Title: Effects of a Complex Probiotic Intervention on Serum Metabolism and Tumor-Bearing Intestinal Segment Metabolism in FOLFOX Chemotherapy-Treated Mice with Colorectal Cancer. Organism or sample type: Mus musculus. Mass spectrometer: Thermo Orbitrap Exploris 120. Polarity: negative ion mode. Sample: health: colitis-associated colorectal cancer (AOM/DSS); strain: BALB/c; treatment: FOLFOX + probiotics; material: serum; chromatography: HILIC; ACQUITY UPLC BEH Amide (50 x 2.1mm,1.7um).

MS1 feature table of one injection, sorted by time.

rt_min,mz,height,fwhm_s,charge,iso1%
3.09,448.845,1.3e5,10,-,-
3.09,133.050,1.3e5,2,-,-
3.09,115.003,8.9e4,7,-,-
3.09,252.891,8.2e4,11,-,-
3.09,154.036,6.6e4,5,-,-
3.09,160.061,5.9e4,3,-,-
3.09,450.843,5.0e4,5,-,-
3.09,418.066,3.9e4,5,-,-
3.10,133.014,1.4e5,9,-,-
3.10,123.902,1.2e5,9,-,-
3.10,334.837,1.2e5,5,-,-
3.10,530.791,6.5e4,5,-,-
3.10,117.954,5.6e4,4,-,-
3.10,132.867,5.3e4,9,-,-
3.10,163.024,5.2e4,12,-,-
3.10,413.289,5.2e4,13,-,-
3.10,169.061,5.2e4,3,-,-
3.10,125.899,4.6e4,9,-,-
3.10,158.045,3.8e4,8,-,-
3.10,238.858,3.6e4,5,-,-
3.10,434.812,3.0e4,4,-,-
3.10,762.583,2.9e4,12,-,-
3.11,116.035,8.5e5,5,1,5
3.11,231.098,3.4e5,3,-,-
3.11,236.860,1.4e5,6,-,-
3.11,216.986,1.1e5,4,-,-
3.11,432.814,8.0e4,5,-,-
3.11,178.035,6.2e4,9,-,-
3.11,164.937,5.0e4,5,-,-
3.11,134.865,4.2e4,9,-,-
3.13,162.939,5.7e5,9,-,-
3.13,474.882,5.0e4,9,-,-
3.13,543.280,4.6e4,3,-,-
3.13,493.830,3.6e4,5,-,-
3.14,376.905,5.3e4,16,-,-
3.14,432.871,5.0e4,5,-,-
3.14,495.267,4.5e4,5,-,-
3.14,334.894,4.1e4,10,-,-
3.14,530.848,4.0e4,6,-,-
3.14,201.012,3.0e4,5,-,-
3.14,612.794,2.9e4,3,-,-
3.15,314.064,6.0e4,9,-,-
3.15,278.928,4.5e4,12,-,-
3.17,146.965,3.7e5,4,-,-
3.17,230.114,2.2e5,3,-,-
3.17,182.056,1.2e5,3,-,-
3.17,103.003,4.8e4,12,-,-
3.17,185.118,4.2e4,4,-,-
3.17,413.166,4.0e4,3,-,-
3.18,341.083,8.0e5,7,1,11
3.18,88.040,7.9e5,2,-,-
3.18,173.056,3.6e5,5,-,-
3.18,216.098,1.3e5,3,-,-
3.18,325.088,8.0e4,8,-,-
3.18,142.998,4.5e4,4,-,-
3.18,155.046,3.0e4,5,-,-
3.19,102.056,5.9e5,4,1,5
3.19,225.076,5.1e5,3,-,-
3.19,244.118,1.3e5,2,-,-
3.19,229.082,1.2e5,11,-,-
3.21,213.112,2.4e5,3,-,-
3.21,243.123,1.6e5,3,-,-
3.21,236.004,6.6e4,10,-,-
3.21,245.139,6.4e4,2,-,-
3.21,170.942,5.5e4,3,-,-
3.21,165.019,4.9e4,11,-,-
3.21,223.060,3.2e4,2,-,-
3.21,236.917,3.1e4,9,-,-
3.22,199.097,3.4e5,4,1,12
3.22,241.107,7.8e4,3,-,-
3.24,201.112,2.1e5,5,1,9
3.24,254.014,1.4e5,7,-,-
3.28,606.969,7.5e5,3,-,-
3.28,101.024,2.6e5,2,-,-
3.29,586.971,1.9e6,3,-,-
3.29,594.987,1.9e6,2,-,-
3.29,532.980,1.4e6,3,-,-
3.29,886.962,8.7e5,3,-,-
3.29,545.970,5.5e5,3,-,-
3.29,116.071,3.7e5,4,-,-
3.29,381.008,2.3e5,2,-,-
3.30,373.009,1.7e6,7,-,-
3.30,455.011,1.5e6,7,-,-
3.30,1038.989,1.4e6,5,-,-
3.30,171.027,1.3e6,5,-,-
3.30,1179.718,1.1e6,3,-,-
3.30,485.000,8.1e5,3,-,-
3.30,402.998,7.3e5,5,-,-
3.30,417.035,6.2e5,6,-,-
3.30,783.023,5.5e5,4,-,-
3.30,499.037,4.7e5,6,-,-
3.30,690.988,3.9e5,6,-,-
3.30,483.042,3.2e5,4,-,-
3.31,645.012,2.2e6,5,2,45
3.31,741.002,1.5e6,7,-,-
3.31,619.017,1.5e6,5,-,-
3.31,82.111,1.4e6,3,-,-
3.31,1133.039,1.3e6,2,-,-
3.31,91.222,1.2e6,5,-,-
3.31,1105.702,1.2e6,3,-,-
